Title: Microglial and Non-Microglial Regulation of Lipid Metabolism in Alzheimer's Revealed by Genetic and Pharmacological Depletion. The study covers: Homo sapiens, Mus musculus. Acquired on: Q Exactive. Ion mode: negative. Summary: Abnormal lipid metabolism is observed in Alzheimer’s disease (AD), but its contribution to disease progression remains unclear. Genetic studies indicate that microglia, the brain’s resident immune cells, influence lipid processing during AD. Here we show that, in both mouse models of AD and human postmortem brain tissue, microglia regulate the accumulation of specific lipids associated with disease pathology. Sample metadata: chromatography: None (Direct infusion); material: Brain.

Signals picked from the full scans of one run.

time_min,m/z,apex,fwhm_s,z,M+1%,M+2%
0.03,856.534,1.1e5,4,-,-,-
0.06,980.357,9.7e4,2,-,-,-
0.06,988.406,9.4e4,4,-,-,-
0.06,800.394,9.4e4,14,-,-,-
0.06,978.362,8.2e4,3,-,-,-
0.07,882.450,1.1e5,3,1,42,86
0.08,908.465,1.0e5,7,1,54,109
0.12,837.637,3.2e5,13,-,-,-
0.12,768.513,1.7e5,3,-,-,-
0.12,872.590,1.4e5,4,1,62,-
0.13,693.467,1.2e6,4,-,-,-
0.13,778.556,6.0e5,16,-,-,-
0.13,869.561,3.7e5,10,-,-,-
0.13,883.529,3.5e5,4,-,-,-
0.13,842.524,3.5e5,10,-,-,-
0.13,814.548,3.1e5,10,-,-,-
0.13,537.478,2.5e5,15,-,-,-
0.13,822.537,2.0e5,10,1,57,-
0.13,528.306,1.8e5,9,-,-,-
0.13,822.558,1.7e5,8,-,-,-
0.13,632.507,1.6e5,10,-,-,-
0.13,819.546,1.3e5,3,-,-,-
0.13,807.569,1.1e5,10,-,-,-
0.13,833.520,1.0e5,7,-,-,-
0.13,871.558,1.0e5,11,-,-,-
0.13,715.565,9.0e4,10,-,-,-
0.13,863.561,8.4e4,5,-,-,-
0.14,722.450,3.5e6,15,1,46,-
0.14,802.512,2.0e6,15,-,-,-
0.14,885.545,1.7e6,4,1,53,17
0.14,766.567,1.5e6,14,1,60,30
0.14,810.517,1.0e6,11,-,-,-
0.14,524.275,6.4e5,10,1,37,-
0.14,842.542,5.4e5,13,1,55,29
0.14,830.519,4.0e5,15,1,49,-
0.14,798.555,3.9e5,7,-,-,-
0.14,784.501,3.8e5,15,1,53,-
0.14,863.609,3.7e5,10,-,-,-
0.14,857.514,3.0e5,4,1,49,-
0.14,763.549,2.9e5,10,-,-,-
0.14,794.562,2.8e5,14,-,-,-
0.14,812.514,2.8e5,15,-,-,-
0.14,544.314,2.8e5,10,-,-,-
0.14,758.485,2.8e5,15,-,-,-
0.14,848.651,2.4e5,14,-,-,-
0.14,500.275,2.4e5,6,-,-,-
0.14,867.545,1.9e5,10,1,28,-
0.14,821.625,1.6e5,10,-,-,-
0.14,854.517,1.5e5,4,1,42,-
0.14,761.514,1.4e5,3,-,-,-
0.14,683.467,1.3e5,4,1,55,-
0.14,817.612,1.3e5,9,-,-,-
0.14,888.663,1.3e5,9,1,67,-
0.14,830.624,1.2e5,7,-,-,-
0.14,813.538,1.2e5,13,-,-,-
0.14,776.495,1.0e5,9,-,-,-
0.14,760.582,9.8e4,7,-,-,-
0.14,774.342,9.6e4,10,-,-,-
0.14,524.296,9.5e4,8,-,-,-
0.14,730.562,8.9e4,6,-,-,-
0.14,596.354,8.6e4,4,-,-,-
0.15,808.500,3.6e5,15,1,64,-
0.15,800.496,2.8e5,12,-,-,-
0.15,530.299,2.7e5,10,1,36,33
0.15,774.481,2.5e5,13,-,-,-
0.15,793.555,1.8e5,5,-,-,-
0.15,740.497,1.5e5,3,-,-,-
0.15,826.576,1.3e5,12,-,-,-
0.15,791.596,1.1e5,3,-,-,-
0.15,858.655,1.0e5,4,-,-,-
0.15,880.609,9.3e4,8,-,-,-
0.15,893.617,9.8e4,9,-,-,-
0.15,601.494,9.3e4,7,-,-,-
0.17,718.536,9.0e4,13,-,-,-
0.18,780.564,1.8e5,6,-,-,-
0.18,844.603,1.2e5,6,-,-,-
0.18,834.574,1.1e5,3,-,-,-
0.18,752.556,9.8e4,7,1,69,-
0.18,809.588,9.5e4,9,-,-,-
0.18,795.592,8.4e4,5,-,-,-
0.18,820.602,8.3e4,9,-,-,-
0.19,797.562,8.6e5,15,-,-,-
0.19,782.525,1.7e5,10,-,-,-
0.19,793.530,1.6e5,10,-,-,-
0.19,768.513,1.3e5,6,-,-,-
0.19,539.475,9.1e4,3,-,-,-
0.19,816.545,8.6e4,5,-,-,-
0.19,877.622,8.3e4,12,-,-,-
0.19,807.675,8.2e4,6,-,-,-
0.19,702.467,8.2e4,5,-,-,-
0.20,818.543,2.2e5,7,-,-,-
0.20,815.552,1.4e5,13,-,-,-
0.20,808.558,1.3e5,10,1,51,-
0.20,838.536,8.6e4,8,-,-,-
0.23,798.555,3.0e5,3,-,-,-
0.23,930.435,1.2e5,14,-,-,-
0.24,850.605,1.3e5,10,-,-,-
0.24,545.318,8.4e4,14,-,-,-
0.25,848.591,1.3e5,11,-,-,-
0.25,850.520,8.8e4,3,-,-,-
